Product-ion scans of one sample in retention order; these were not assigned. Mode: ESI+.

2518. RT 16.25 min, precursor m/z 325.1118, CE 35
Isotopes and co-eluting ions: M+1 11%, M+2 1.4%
126.8911 (4), 127.8655 (5), 144.8687 (4), 145.9260 (4), 162.8728 (9), 163.9060 (8), 218.0339 (5), 253.9698 (9), 259.0396 (8), 259.8618 (20), 268.1657 (11), 269.2374 (26), 271.9753 (30), 289.3604 (41), 289.9861 (100), 308.1245 (21)

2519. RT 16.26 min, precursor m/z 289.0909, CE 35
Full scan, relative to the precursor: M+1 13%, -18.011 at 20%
98.9766 (4), 115.1014 (4), 126.9785 (26), 144.9472 (18), 163.0919 (7), 169.0145 (11), 172.9667 (5), 181.1138 (5), 193.0097 (13), 199.0382 (11), 207.0557 (5), 208.0650 (5), 211.0577 (8), 215.1115 (5), 223.0023 (19), 225.0092 (11), 229.0644 (11), 241.1480 (6), 243.0404 (12), 253.0483 (48), 261.0037 (12), 271.0358 (100)

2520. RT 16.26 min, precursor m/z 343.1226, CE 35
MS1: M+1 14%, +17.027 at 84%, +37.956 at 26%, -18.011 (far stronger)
199.0125 (6), 216.9489 (5), 228.9990 (5), 253.0650 (6), 258.9609 (7), 271.0253 (15), 277.0734 (6), 283.2107 (4), 289.1364 (19), 290.1651 (4), 297.1290 (5), 306.9763 (11), 324.9032 (100), 325.9392 (17)

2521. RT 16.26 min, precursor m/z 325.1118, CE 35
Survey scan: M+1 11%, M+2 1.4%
162.8362 (8), 164.9447 (16), 242.8739 (6), 253.1315 (4), 255.0021 (8), 270.9870 (11), 272.9572 (28), 281.0718 (6), 288.9967 (14), 290.9391 (100), 292.0811 (7), 309.0639 (66)

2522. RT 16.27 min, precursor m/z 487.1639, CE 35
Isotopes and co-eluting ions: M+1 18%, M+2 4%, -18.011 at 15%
162.9137 (9), 164.8959 (8), 182.1257 (5), 189.0509 (4), 195.9218 (6), 216.7895 (8), 229.1688 (4), 236.2846 (17), 271.1233 (7), 289.8481 (29), 306.9778 (6), 308.0487 (20), 325.0088 (83), 326.0395 (100), 362.2988 (23), 396.1394 (7), 397.4424 (31), 398.2628 (21), 399.1131 (11), 427.3228 (5), 431.1534 (5), 434.9303 (12), 443.9495 (11), 452.1213 (24), 467.1924 (6), 470.0040 (56), 470.7409 (16)

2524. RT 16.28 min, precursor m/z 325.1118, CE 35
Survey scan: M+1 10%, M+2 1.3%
145.0016 (4), 145.9790 (5), 162.8562 (5), 163.8289 (5), 254.1575 (6), 259.9307 (12), 269.1942 (6), 271.9641 (26), 289.8405 (100), 308.0020 (20)

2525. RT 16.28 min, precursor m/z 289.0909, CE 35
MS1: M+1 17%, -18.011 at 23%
109.0055 (7), 126.9368 (27), 144.8828 (13), 153.0795 (4), 163.0171 (5), 169.1194 (6), 172.9047 (5), 181.1644 (5), 199.0725 (8), 210.9518 (9), 223.1107 (8), 225.0367 (8), 229.1222 (6), 235.1815 (7), 241.0671 (8), 243.1647 (11), 253.0785 (30), 261.2000 (7), 271.0515 (100), 279.9768 (18)

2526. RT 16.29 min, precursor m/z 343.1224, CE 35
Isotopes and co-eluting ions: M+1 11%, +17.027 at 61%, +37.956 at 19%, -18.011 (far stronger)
168.9119 (5), 181.1875 (7), 199.1471 (5), 201.1459 (5), 257.2027 (7), 259.1921 (16), 260.1601 (6), 261.0650 (6), 269.1887 (7), 270.8870 (17), 271.7718 (9), 283.2193 (15), 288.9860 (16), 297.1288 (5), 300.0962 (5), 301.1345 (5), 307.0518 (40), 315.2554 (10), 324.3858 (35), 325.1001 (100), 325.8846 (7)

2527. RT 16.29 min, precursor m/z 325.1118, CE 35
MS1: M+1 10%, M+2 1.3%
162.9243 (12), 164.1149 (5), 164.8500 (14), 237.2091 (4), 243.2073 (5), 253.2175 (4), 260.1507 (7), 261.0100 (14), 267.1461 (4), 271.0302 (7), 273.0731 (22), 280.9201 (4), 289.0536 (20), 290.8460 (100), 297.2188 (4), 309.1116 (47)

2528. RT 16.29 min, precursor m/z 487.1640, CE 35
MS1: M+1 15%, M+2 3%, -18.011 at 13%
162.0647 (4), 163.8929 (11), 176.2164 (10), 182.1645 (13), 253.8390 (16), 272.2778 (21), 288.9797 (6), 289.9137 (18), 307.9547 (10), 309.3796 (4), 325.1121 (97), 326.0423 (100), 327.1646 (5), 352.1353 (6), 362.3354 (13), 368.0903 (6), 370.1816 (10), 384.1604 (8), 396.2515 (6), 397.4695 (13), 398.2917 (18), 417.2879 (16), 422.2868 (8), 423.0039 (7), 426.1961 (11), 451.7483 (47), 460.5523 (25), 469.4192 (20), 470.4359 (34)

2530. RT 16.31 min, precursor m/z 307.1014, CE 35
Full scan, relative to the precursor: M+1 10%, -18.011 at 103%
116.9693 (5), 126.9399 (11), 144.8675 (10), 162.9357 (10), 199.0756 (8), 204.0903 (5), 211.0555 (4), 225.0783 (5), 229.0876 (8), 241.0797 (8), 243.0291 (7), 253.0403 (10), 258.9213 (4), 261.1317 (12), 270.9604 (34), 278.9239 (7), 288.9653 (100)

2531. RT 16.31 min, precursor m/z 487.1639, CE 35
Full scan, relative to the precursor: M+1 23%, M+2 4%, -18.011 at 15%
146.1567 (6), 162.9846 (5), 164.0582 (11), 195.0578 (5), 222.7420 (5), 246.2801 (5), 259.7553 (13), 272.1158 (14), 289.0073 (11), 290.0546 (21), 296.0410 (6), 325.1782 (74), 326.1462 (100), 344.2081 (9), 362.2222 (9), 369.7412 (22), 380.2220 (5), 426.2585 (5), 435.2092 (12), 440.4652 (8), 451.9530 (24), 458.2297 (6), 459.9930 (11), 469.8896 (40), 470.8654 (24)

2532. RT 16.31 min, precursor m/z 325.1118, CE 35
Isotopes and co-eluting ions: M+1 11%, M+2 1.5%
146.9311 (4), 164.9302 (13), 183.0869 (11), 189.0765 (5), 199.0071 (6), 201.0315 (7), 211.0714 (4), 215.1439 (7), 219.0243 (8), 229.2143 (11), 231.0217 (5), 235.1430 (4), 237.1165 (4), 249.2298 (10), 251.0595 (6), 253.1237 (5), 255.0225 (5), 260.9101 (16), 270.9334 (15), 273.0357 (28), 281.1360 (9), 288.8350 (10), 290.8900 (82), 299.2536 (14), 309.0799 (100)

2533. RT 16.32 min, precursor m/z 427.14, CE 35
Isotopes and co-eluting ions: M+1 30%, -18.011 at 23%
199.1374 (7), 228.9862 (49), 246.7210 (14), 264.1096 (7), 264.9703 (100), 266.9766 (5), 270.8749 (9), 271.9284 (6), 289.1132 (39), 307.1440 (5), 318.8065 (6), 323.8137 (13), 325.0564 (77), 337.0529 (28), 348.4227 (12), 360.7624 (37), 361.3711 (16), 366.7292 (13), 373.2902 (17), 380.9127 (6), 382.8472 (7), 385.1377 (9), 389.9577 (22), 391.0536 (12), 400.9229 (12), 403.2322 (8), 409.2372 (44)

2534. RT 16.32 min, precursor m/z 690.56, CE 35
239.8556 (17), 347.4148 (9), 348.3627 (11), 386.3065 (18), 419.9225 (18), 495.3868 (10), 501.3131 (35), 509.4470 (20), 511.4362 (53), 519.8693 (39), 527.4642 (41), 528.3072 (100), 547.1440 (20), 564.2603 (14), 599.7372 (39), 613.0666 (14), 636.0917 (26), 654.1681 (20), 671.4804 (26), 672.3864 (70), 673.3787 (21)

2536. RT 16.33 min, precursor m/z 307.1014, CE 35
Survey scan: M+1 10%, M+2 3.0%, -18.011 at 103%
127.0009 (8), 144.9899 (13), 162.8839 (11), 198.9541 (5), 229.0264 (11), 241.0972 (11), 243.0777 (7), 252.9020 (6), 258.9451 (5), 261.0040 (12), 271.0971 (34), 279.0841 (5), 288.9651 (100)

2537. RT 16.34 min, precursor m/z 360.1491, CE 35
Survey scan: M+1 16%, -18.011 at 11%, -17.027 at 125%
179.9831 (5), 288.9569 (9), 324.3964 (16), 325.0637 (100), 332.2474 (6), 342.1024 (26), 342.9911 (5)

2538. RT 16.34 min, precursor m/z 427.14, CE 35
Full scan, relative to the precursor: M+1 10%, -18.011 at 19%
210.8703 (5), 229.0396 (28), 246.9655 (25), 264.8313 (100), 271.0916 (7), 288.9729 (16), 301.0907 (4), 307.0787 (7), 325.0006 (42), 337.0405 (18), 361.0226 (4), 367.0112 (13), 373.1443 (11), 380.9531 (5), 390.9590 (15), 408.4490 (7), 409.1950 (45)

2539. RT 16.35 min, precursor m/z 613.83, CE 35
310.1345 (9), 324.6511 (21), 352.1998 (23), 355.3324 (20), 407.1504 (20), 433.8619 (12), 435.2737 (14), 442.4910 (57), 443.2408 (96), 451.1133 (100), 454.2036 (16), 484.2792 (31), 513.2053 (13), 532.1797 (14), 554.2837 (10), 560.1639 (15), 567.1735 (4), 568.9335 (85), 595.3297 (13), 595.9901 (36), 596.7676 (15), 599.6209 (58), 601.0660 (11)

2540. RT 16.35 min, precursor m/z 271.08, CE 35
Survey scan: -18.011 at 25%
108.8787 (5), 127.0654 (14), 144.8412 (5), 151.0874 (5), 161.0144 (5), 162.9161 (8), 164.9363 (6), 168.9668 (6), 173.0282 (4), 181.0561 (10), 192.9875 (17), 195.0900 (6), 211.0770 (14), 217.1174 (6), 222.9955 (14), 225.0303 (12), 229.1028 (5), 235.0515 (26), 241.0214 (13), 243.0064 (8), 253.1155 (100)

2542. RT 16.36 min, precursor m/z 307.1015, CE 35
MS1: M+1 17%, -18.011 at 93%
116.9890 (4), 126.9310 (8), 144.8898 (14), 162.9694 (12), 199.0824 (9), 204.0062 (4), 217.1177 (5), 225.0775 (4), 229.0862 (7), 241.0485 (8), 243.0107 (8), 253.0098 (8), 258.8946 (6), 261.0139 (9), 270.9676 (30), 279.0940 (5), 288.9484 (100)

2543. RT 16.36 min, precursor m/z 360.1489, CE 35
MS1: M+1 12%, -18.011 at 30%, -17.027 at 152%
288.9384 (7), 324.8982 (100), 332.2665 (5), 342.0761 (25)

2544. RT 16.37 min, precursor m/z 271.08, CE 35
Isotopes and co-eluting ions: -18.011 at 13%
98.9012 (5), 108.9458 (7), 126.9865 (26), 144.8251 (11), 151.0515 (6), 163.0161 (6), 164.9288 (5), 173.0641 (10), 177.0623 (4), 181.0580 (10), 188.9572 (5), 191.0230 (5), 193.0381 (18), 199.0226 (4), 204.8868 (11), 207.0929 (15), 211.0003 (19), 223.1174 (12), 225.0974 (16), 229.2064 (6), 235.1253 (40), 241.0784 (11), 243.0661 (19), 253.0147 (100)

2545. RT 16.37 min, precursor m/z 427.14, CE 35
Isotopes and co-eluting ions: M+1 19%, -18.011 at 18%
198.8985 (12), 210.9251 (5), 228.9839 (21), 246.8599 (20), 265.0390 (100), 288.9312 (12), 307.0615 (7), 325.0079 (53), 336.9171 (12), 367.1103 (6), 373.0400 (7), 390.9912 (17), 408.0035 (7), 409.1286 (41)

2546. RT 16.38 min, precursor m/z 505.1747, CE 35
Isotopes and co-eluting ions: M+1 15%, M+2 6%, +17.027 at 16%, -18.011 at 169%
344.0067 (20), 360.2192 (21), 487.9919 (61), 489.3347 (18), 497.1014 (100)

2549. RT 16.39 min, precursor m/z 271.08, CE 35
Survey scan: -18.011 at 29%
98.9899 (4), 108.9868 (6), 111.0097 (5), 145.0784 (5), 155.1463 (4), 161.1401 (5), 162.8482 (9), 168.8557 (5), 193.0811 (11), 194.9574 (4), 204.9739 (7), 206.9763 (8), 211.1019 (24), 217.0845 (8), 222.8982 (13), 224.8962 (20), 235.1254 (25), 241.1904 (30), 243.1201 (10), 253.0728 (100)

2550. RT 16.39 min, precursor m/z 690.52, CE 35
347.2567 (21), 348.1507 (40), 366.1091 (16), 509.9884 (15), 528.2095 (100), 529.4268 (21), 564.6432 (14), 569.0940 (26), 600.3610 (41), 618.0076 (91), 672.2001 (28), 681.0137 (40)

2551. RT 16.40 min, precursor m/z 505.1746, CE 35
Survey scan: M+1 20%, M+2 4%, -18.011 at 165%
159.0279 (5), 271.0723 (8), 326.3085 (8), 470.3043 (4), 487.2531 (8), 488.1931 (100)

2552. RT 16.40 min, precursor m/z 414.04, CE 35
294.0790 (11), 324.0781 (100), 395.3056 (6), 396.0736 (17)

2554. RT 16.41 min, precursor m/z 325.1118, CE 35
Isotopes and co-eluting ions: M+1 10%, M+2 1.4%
144.8812 (7), 162.8664 (13), 252.9958 (7), 258.8421 (16), 270.9850 (21), 288.8086 (100), 307.0465 (15)

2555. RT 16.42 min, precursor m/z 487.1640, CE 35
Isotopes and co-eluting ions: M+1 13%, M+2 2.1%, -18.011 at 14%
270.9816 (9), 288.3284 (9), 289.0851 (12), 306.8537 (7), 324.9875 (100), 450.9898 (8), 469.1355 (4)

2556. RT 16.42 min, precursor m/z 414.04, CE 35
294.1019 (8), 324.0453 (100), 378.1081 (6), 396.0908 (28)

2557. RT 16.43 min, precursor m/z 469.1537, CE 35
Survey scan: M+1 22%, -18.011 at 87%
145.0692 (7), 240.9632 (7), 264.7258 (10), 271.0132 (23), 288.8834 (19), 307.1128 (100), 325.0539 (81), 332.2665 (5), 373.3576 (6), 378.3632 (8), 379.1317 (6), 402.9048 (9), 432.2079 (6), 433.2567 (32), 442.8631 (6), 450.9104 (61), 460.3924 (14)

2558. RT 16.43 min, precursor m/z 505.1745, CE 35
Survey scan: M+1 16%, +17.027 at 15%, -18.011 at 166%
309.8889 (10), 326.1864 (79), 435.5215 (12), 470.3941 (27), 471.4541 (32), 488.2424 (100), 492.3503 (79)

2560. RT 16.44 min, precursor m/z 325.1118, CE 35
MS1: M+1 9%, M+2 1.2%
126.9302 (4), 144.8792 (7), 162.8728 (14), 252.9572 (8), 258.8627 (16), 270.9653 (23), 288.8367 (100), 306.9633 (17)

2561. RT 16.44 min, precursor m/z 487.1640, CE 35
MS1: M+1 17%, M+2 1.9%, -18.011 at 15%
258.9343 (5), 288.8916 (23), 324.9974 (100), 451.0086 (12)

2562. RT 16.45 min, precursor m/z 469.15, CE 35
144.9266 (6), 197.1445 (6), 271.1577 (8), 274.1448 (6), 288.8430 (29), 306.9802 (33), 325.1287 (27), 336.8594 (7), 378.7395 (15), 379.3401 (15), 407.4843 (5), 414.8098 (7), 432.9557 (5), 451.0753 (100), 460.1068 (6)

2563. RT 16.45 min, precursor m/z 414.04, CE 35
294.0748 (18), 323.9802 (100), 395.4590 (6), 396.0933 (13)

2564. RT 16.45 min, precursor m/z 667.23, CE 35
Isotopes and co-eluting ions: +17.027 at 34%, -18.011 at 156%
236.1313 (9), 297.2599 (16), 325.0275 (65), 326.2974 (21), 342.2795 (30), 343.2481 (32), 361.2531 (29), 397.0680 (23), 410.8876 (6), 459.2878 (53), 462.5331 (26), 469.2769 (10), 487.1909 (30), 498.3903 (11), 533.1467 (6), 534.2078 (28), 536.3693 (12), 595.5938 (31), 604.2783 (14), 613.3932 (17), 621.1467 (17), 648.5783 (41), 649.3442 (47), 657.9034 (100)

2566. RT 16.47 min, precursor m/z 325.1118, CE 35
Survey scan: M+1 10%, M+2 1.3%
126.9119 (4), 144.9347 (10), 162.9432 (16), 216.9235 (5), 252.9827 (8), 258.1801 (4), 258.9403 (16), 271.0756 (26), 288.3516 (22), 288.9663 (100), 307.1485 (17)

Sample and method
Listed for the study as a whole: food metagenome, blank sample
MS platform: LTQ-FT (Thermo Fisher Scientific)
This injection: food: Honey; organism: food metagenome
Dataset: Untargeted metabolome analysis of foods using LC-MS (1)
